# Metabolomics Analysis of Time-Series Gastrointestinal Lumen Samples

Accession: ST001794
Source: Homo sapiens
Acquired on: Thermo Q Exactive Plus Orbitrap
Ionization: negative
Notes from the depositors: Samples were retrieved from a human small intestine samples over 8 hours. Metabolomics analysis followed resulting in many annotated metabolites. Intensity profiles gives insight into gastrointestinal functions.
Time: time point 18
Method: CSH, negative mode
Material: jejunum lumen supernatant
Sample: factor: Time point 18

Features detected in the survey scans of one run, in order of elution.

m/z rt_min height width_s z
413.0019 11.62 3.5e5 15 -
497.0006 11.62 2.6e5 3 -
224.0222 11.62 2.5e5 26 -
208.9334 11.62 2.0e5 2 -
198.9742 11.62 1.8e5 3 -
482.9847 11.62 1.8e5 4 -
434.9798 11.62 1.4e5 7 -
262.9264 11.62 7.1e4 10 -
286.9111 11.62 7.1e4 8 -
141.0473 11.63 3.0e5 4 -
135.0344 11.63 2.4e5 7 -
141.0238 11.63 1.4e5 5 -
115.9192 11.64 2.2e5 4 -
358.9451 11.65 3.4e5 27 -
398.9853 11.65 2.9e5 9 -
414.9975 11.65 2.2e5 6 -
240.1050 11.65 7.0e4 10 -
345.0507 11.65 6.4e4 3 -
345.0145 11.65 5.0e5 50 -
141.0517 11.65 4.0e5 12 -
522.9995 11.65 2.8e5 7 -
176.9823 11.65 2.1e5 7 -
347.0102 11.65 1.9e5 3 -
266.9624 11.65 1.8e5 5 -
511.0159 11.65 1.7e5 3 -
300.0087 11.65 1.6e5 2 -
469.0642 11.65 1.6e5 5 -
316.9767 11.65 9.0e4 4 -
381.0081 11.66 6.9e5 137 1
344.9293 11.66 1.8e5 7 -
564.9877 11.66 1.5e5 7 -
292.8905 11.66 1.3e5 1 -
302.0878 11.66 1.3e5 7 -
332.2696 11.66 7.2e4 7 -
412.9166 11.66 6.8e4 5 -
160.9723 11.67 6.9e4 7 -
232.9645 11.67 6.4e4 5 -
233.1539 11.68 8.4e4 10 -
215.0813 11.68 7.0e4 8 -
316.9836 11.68 1.9e5 4 -
579.0040 11.68 1.5e5 5 -
483.3265 11.69 1.8e5 4 -
142.0219 11.69 7.6e4 5 -
550.9720 11.69 6.6e4 3 -
370.8673 11.69 6.5e4 3 -
305.0585 11.70 6.9e5 74 -
330.9990 11.70 5.7e5 105 -
139.0055 11.70 5.0e5 25 -
118.9680 11.70 2.2e5 5 -
137.0260 11.70 2.2e5 7 -
292.0100 11.70 2.0e5 5 -
181.0081 11.70 1.8e5 12 -
509.0201 11.70 1.4e5 4 -
409.2902 11.70 8.6e4 15 -
494.9196 11.70 7.8e4 13 -
364.9778 11.70 7.8e4 9 -
400.9812 11.70 7.5e4 7 -
284.9895 11.71 4.5e5 213 -
140.9851 11.71 3.7e5 13 -
463.0110 11.71 3.4e5 38 -
348.9650 11.71 2.8e5 15 -
374.0129 11.71 2.1e5 3 -
444.9834 11.71 1.6e5 3 -
265.1470 11.71 7.4e4 4 -
213.0142 11.71 7.2e4 3 -
116.9709 11.72 5.8e5 18 -
427.0172 11.72 3.3e5 28 -
362.9808 11.72 2.8e5 5 -
450.3139 11.72 2.7e5 5 -
522.9508 11.72 1.7e5 3 -
409.2438 11.72 1.7e5 3 -
320.9700 11.72 1.3e5 2 -
394.2624 11.72 7.5e4 3 -
493.3597 11.72 7.5e4 5 -
344.1345 11.72 3.3e5 36 -
135.0343 11.72 2.9e5 4 -
280.9777 11.72 2.6e5 2 -
439.2823 11.72 2.2e5 5 -
429.0129 11.72 1.5e5 5 -
1115.8913 11.72 7.4e4 5 -
368.2457 11.73 4.1e5 10 -
325.1833 11.73 3.6e5 11 -
212.0517 11.73 2.3e5 7 -
672.4142 11.73 1.7e5 2 -
297.1520 11.73 1.6e5 4 -
455.0488 11.73 8.5e4 4 -
470.0306 11.73 8.1e4 3 -
405.3026 11.74 2.2e5 5 -
778.5924 11.74 1.6e5 3 -
1002.8070 11.74 1.5e5 7 -
412.9167 11.74 9.6e4 3 -
141.0089 11.75 3.3e5 27 -
211.9282 11.75 8.2e4 15 -
221.1536 11.75 8.0e4 7 -
307.0266 11.75 7.7e4 4 -
230.0480 11.75 5.3e5 5 -
256.0821 11.75 3.3e5 7 -
391.3172 11.75 2.3e5 2 -
272.0952 11.75 2.3e5 3 -
173.1169 11.75 2.0e5 3 -
